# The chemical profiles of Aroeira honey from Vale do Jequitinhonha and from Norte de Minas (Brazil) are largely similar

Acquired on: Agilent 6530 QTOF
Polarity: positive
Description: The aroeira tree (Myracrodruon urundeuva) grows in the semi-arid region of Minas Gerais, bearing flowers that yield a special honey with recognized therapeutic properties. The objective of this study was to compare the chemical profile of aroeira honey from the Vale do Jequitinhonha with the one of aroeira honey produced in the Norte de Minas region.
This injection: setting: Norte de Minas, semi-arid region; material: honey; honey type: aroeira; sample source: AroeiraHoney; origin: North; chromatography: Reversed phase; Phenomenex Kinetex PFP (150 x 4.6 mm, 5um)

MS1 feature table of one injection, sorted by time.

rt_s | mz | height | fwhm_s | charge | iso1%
325 | 234.148 | 1.1e3 | 4 | - | -
326 | 237.087 | 3.5e3 | 6 | 1 | 23
326 | 178.097 | 1.4e3 | 7 | - | -
326 | 259.068 | 1.3e3 | 4 | - | -
326 | 118.066 | 1.1e3 | 7 | - | -
326 | 124.964 | 1.0e3 | 6 | - | -
326 | 219.077 | 1.0e3 | 6 | - | -
326 | 254.996 | 9.9e2 | 5 | - | -
326 | 145.050 | 1.1e3 | 7 | - | -
326 | 174.991 | 1.0e3 | 9 | - | -
327 | 114.949 | 1.1e3 | 8 | - | -
327 | 182.997 | 2.6e3 | 6 | - | -
327 | 143.033 | 1.2e3 | 7 | - | -
327 | 329.171 | 1.1e3 | 12 | - | -
327 | 316.996 | 1.1e3 | 5 | - | -
328 | 193.931 | 1.2e3 | 10 | - | -
329 | 140.957 | 1.8e3 | 6 | - | -
329 | 194.083 | 1.2e3 | 5 | - | -
329 | 121.029 | 2.5e3 | 14 | - | -
330 | 149.062 | 1.4e3 | 7 | - | -
330 | 299.116 | 1.3e3 | 7 | - | -
331 | 456.207 | 1.4e3 | 20 | - | -
331 | 175.088 | 1.0e3 | 4 | - | -
331 | 134.893 | 1.8e3 | 62 | - | -
331 | 365.110 | 1.1e3 | 3 | - | -
332 | 405.128 | 1.1e3 | 7 | - | -
332 | 419.315 | 9.9e2 | 6 | - | -
333 | 233.155 | 1.3e3 | 8 | - | -
333 | 102.128 | 2.3e3 | 43 | - | -
333 | 135.044 | 1.1e3 | 15 | - | -
334 | 134.943 | 1.0e3 | 16 | - | -
334 | 412.219 | 1.2e3 | 12 | - | -
335 | 114.950 | 9.9e2 | 5 | - | -
335 | 144.102 | 1.3e3 | 4 | - | -
335 | 127.072 | 1.1e3 | 14 | - | -
336 | 240.943 | 2.7e3 | 89 | - | -
336 | 244.942 | 1.9e3 | 66 | - | -
336 | 107.069 | 1.0e3 | 9 | - | -
336 | 194.118 | 1.6e3 | 29 | - | -
336 | 206.092 | 1.2e3 | 6 | - | -
337 | 152.108 | 1.1e3 | 5 | - | -
337 | 126.949 | 1.1e3 | 14 | - | -
337 | 261.044 | 1.0e3 | 4 | - | -
337 | 103.054 | 1.7e3 | 5 | - | -
338 | 320.121 | 1.7e3 | 6 | - | -
338 | 141.002 | 1.1e3 | 11 | - | -
339 | 265.023 | 1.6e3 | 16 | - | -
339 | 118.065 | 1.5e3 | 5 | - | -
339 | 441.804 | 1.2e3 | 20 | - | -
340 | 339.157 | 1.7e3 | 6 | - | -
340 | 121.030 | 2.1e3 | 4 | - | -
340 | 229.060 | 1.7e3 | 5 | - | -
340 | 149.058 | 1.4e3 | 13 | - | -
341 | 329.170 | 1.3e3 | 5 | - | -
341 | 115.039 | 1.0e3 | 11 | - | -
342 | 320.113 | 3.2e3 | 6 | 1 | 19
342 | 130.065 | 1.9e3 | 6 | - | -
342 | 167.035 | 1.7e3 | 7 | - | -
342 | 265.026 | 1.4e3 | 15 | - | -
343 | 231.077 | 2.7e3 | 6 | - | -
343 | 127.075 | 1.2e3 | 5 | - | -
343 | 203.081 | 1.1e3 | 5 | - | -
343 | 338.121 | 1.0e3 | 6 | - | -
344 | 241.155 | 1.3e3 | 10 | - | -
344 | 126.950 | 1.0e3 | 4 | - | -
344 | 216.980 | 1.0e3 | 6 | - | -
345 | 236.150 | 1.1e3 | 9 | - | -
345 | 104.050 | 1.1e3 | 5 | - | -
345 | 140.956 | 1.3e3 | 4 | - | -
345 | 297.237 | 1.2e3 | 3 | - | -
346 | 478.389 | 1.9e3 | 6 | 1 | 38
346 | 120.908 | 1.0e3 | 27 | - | -
347 | 152.903 | 1.5e3 | 32 | - | -
347 | 126.968 | 1.3e3 | 17 | - | -
348 | 170.997 | 1.5e3 | 15 | - | -
348 | 320.111 | 1.3e3 | 7 | - | -
348 | 111.046 | 9.8e2 | 6 | - | -
349 | 299.114 | 1.6e3 | 5 | - | -
349 | 207.033 | 1.1e3 | 17 | - | -
350 | 254.140 | 1.7e3 | 4 | - | -
350 | 193.929 | 1.1e3 | 6 | - | -
350 | 122.097 | 2.6e3 | 5 | - | -
350 | 329.171 | 1.5e3 | 7 | - | -
350 | 109.944 | 1.4e3 | 3 | - | -
350 | 316.996 | 1.0e3 | 5 | - | -
351 | 315.158 | 1.6e3 | 11 | - | -
351 | 133.064 | 1.3e3 | 8 | - | -
351 | 105.034 | 1.0e3 | 2 | - | -
351 | 121.029 | 3.3e3 | 8 | - | -
351 | 279.159 | 1.7e3 | 25 | - | -
351 | 124.039 | 1.3e3 | 23 | - | -
351 | 255.269 | 1.0e3 | 19 | - | -
352 | 297.240 | 1.7e3 | 6 | - | -
352 | 241.109 | 1.4e3 | 6 | - | -
352 | 141.002 | 1.1e3 | 6 | - | -
352 | 120.081 | 1.3e3 | 9 | - | -
352 | 178.124 | 1.0e3 | 18 | - | -
352 | 273.184 | 9.9e2 | 10 | - | -
353 | 365.109 | 1.2e3 | 2 | - | -
353 | 170.998 | 1.2e3 | 3 | - | -
354 | 381.145 | 3.2e3 | 117 | - | -
354 | 114.949 | 1.0e3 | 10 | - | -
354 | 322.129 | 4.1e3 | 5 | - | -
354 | 262.108 | 1.1e3 | 5 | - | -
354 | 301.196 | 1.0e3 | 3 | - | -
355 | 339.156 | 2.6e3 | 4 | - | -
355 | 297.241 | 1.8e3 | 18 | 1 | 24
355 | 263.095 | 1.8e3 | 3 | - | -
355 | 110.073 | 1.5e3 | 4 | - | -
355 | 122.969 | 1.3e3 | 8 | - | -
355 | 338.196 | 1.2e3 | 4 | - | -
355 | 177.103 | 1.2e3 | 6 | - | -
355 | 193.929 | 1.1e3 | 7 | - | -
355 | 124.960 | 1.0e3 | 18 | - | -
355 | 543.183 | 2.2e3 | 3 | - | -
356 | 161.061 | 1.7e3 | 24 | - | -
356 | 273.219 | 1.1e3 | 4 | - | -
356 | 351.120 | 1.7e3 | 5 | - | -
356 | 111.044 | 1.2e3 | 27 | - | -
356 | 132.045 | 1.2e3 | 6 | - | -
356 | 130.064 | 1.2e3 | 5 | - | -
357 | 383.146 | 2.9e3 | 5 | 1 | 31
357 | 353.301 | 1.0e3 | 6 | - | -
357 | 224.129 | 2.6e3 | 4 | 1 | 22
357 | 165.056 | 1.4e3 | 5 | - | -
357 | 353.170 | 1.1e3 | 6 | - | -
357 | 273.182 | 1.0e3 | 9 | - | -
358 | 152.980 | 1.8e3 | 12 | - | -
358 | 351.116 | 1.4e3 | 6 | - | -
358 | 392.288 | 1.0e3 | 19 | - | -
359 | 149.062 | 1.7e3 | 4 | - | -
359 | 141.003 | 1.3e3 | 3 | - | -
359 | 109.944 | 1.0e3 | 3 | - | -
359 | 329.171 | 1.4e3 | 16 | - | -
359 | 179.070 | 1.3e3 | 12 | - | -
359 | 441.300 | 1.1e3 | 14 | - | -
360 | 254.994 | 1.0e3 | 8 | - | -
360 | 315.157 | 1.0e3 | 7 | - | -
361 | 140.956 | 1.4e3 | 8 | - | -
361 | 365.103 | 1.3e3 | 7 | - | -
361 | 170.995 | 1.4e3 | 11 | - | -
361 | 419.315 | 1.2e3 | 11 | - | -
362 | 174.102 | 1.4e3 | 4 | - | -
362 | 162.129 | 1.0e3 | 8 | - | -
362 | 266.103 | 1.6e3 | 5 | - | -
362 | 382.149 | 1.0e3 | 39 | - | -
363 | 128.951 | 3.3e3 | 204 | - | -
363 | 412.218 | 1.4e3 | 30 | - | -
365 | 158.059 | 1.2e3 | 4 | - | -
366 | 120.952 | 1.5e3 | 6 | - | -
366 | 315.160 | 1.2e3 | 2 | - | -
366 | 175.918 | 1.0e3 | 12 | - | -
367 | 365.106 | 1.5e3 | 20 | - | -
367 | 308.113 | 1.4e3 | 6 | - | -
367 | 134.943 | 1.2e3 | 10 | - | -
368 | 116.931 | 1.9e3 | 41 | - | -
368 | 178.124 | 1.3e3 | 10 | - | -
368 | 140.956 | 1.1e3 | 4 | - | -
368 | 152.981 | 1.5e3 | 30 | - | -
368 | 154.974 | 1.1e3 | 6 | - | -
369 | 136.062 | 2.2e3 | 6 | - | -
369 | 127.074 | 1.2e3 | 12 | - | -
369 | 180.102 | 1.1e3 | 4 | - | -
369 | 441.801 | 1.0e3 | 15 | - | -
369 | 156.924 | 9.9e2 | 6 | - | -
370 | 297.242 | 1.5e3 | 9 | - | -
370 | 282.120 | 1.5e3 | 3 | - | -
370 | 150.078 | 1.2e3 | 5 | - | -
371 | 135.044 | 1.7e3 | 29 | - | -
371 | 437.163 | 1.7e3 | 6 | - | -
371 | 347.123 | 1.1e3 | 5 | - | -
371 | 490.192 | 2.7e3 | 6 | - | -
371 | 365.134 | 1.9e3 | 3 | - | -
371 | 149.060 | 1.7e3 | 10 | - | -
372 | 173.071 | 3.5e3 | 5 | - | -
372 | 315.156 | 1.2e3 | 9 | - | -
372 | 251.171 | 1.1e3 | 9 | - | -
373 | 109.101 | 9.9e2 | 12 | - | -
373 | 353.302 | 1.1e3 | 11 | - | -
374 | 351.121 | 3.0e3 | 5 | 1 | 29
374 | 194.118 | 2.8e3 | 27 | - | -
374 | 107.050 | 1.5e3 | 4 | - | -
374 | 246.113 | 4.1e3 | 6 | - | -
374 | 133.928 | 2.1e3 | 25 | - | -
374 | 208.097 | 1.3e3 | 5 | - | -
374 | 162.134 | 1.0e3 | 6 | - | -
374 | 126.951 | 9.9e2 | 11 | - | -
375 | 120.081 | 3.8e3 | 6 | - | -
375 | 274.109 | 2.6e3 | 4 | 1 | 30
375 | 220.097 | 2.5e3 | 5 | - | -
375 | 110.009 | 2.1e3 | 35 | - | -
375 | 393.299 | 1.5e3 | 13 | - | -
375 | 330.145 | 1.3e3 | 5 | - | -
375 | 126.968 | 1.2e3 | 21 | - | -
375 | 244.098 | 1.9e3 | 6 | - | -
375 | 166.086 | 1.7e3 | 5 | - | -
375 | 174.092 | 1.6e3 | 4 | - | -
375 | 136.074 | 1.2e3 | 5 | - | -
376 | 136.077 | 1.7e3 | 6 | - | -
376 | 159.068 | 1.3e3 | 5 | - | -
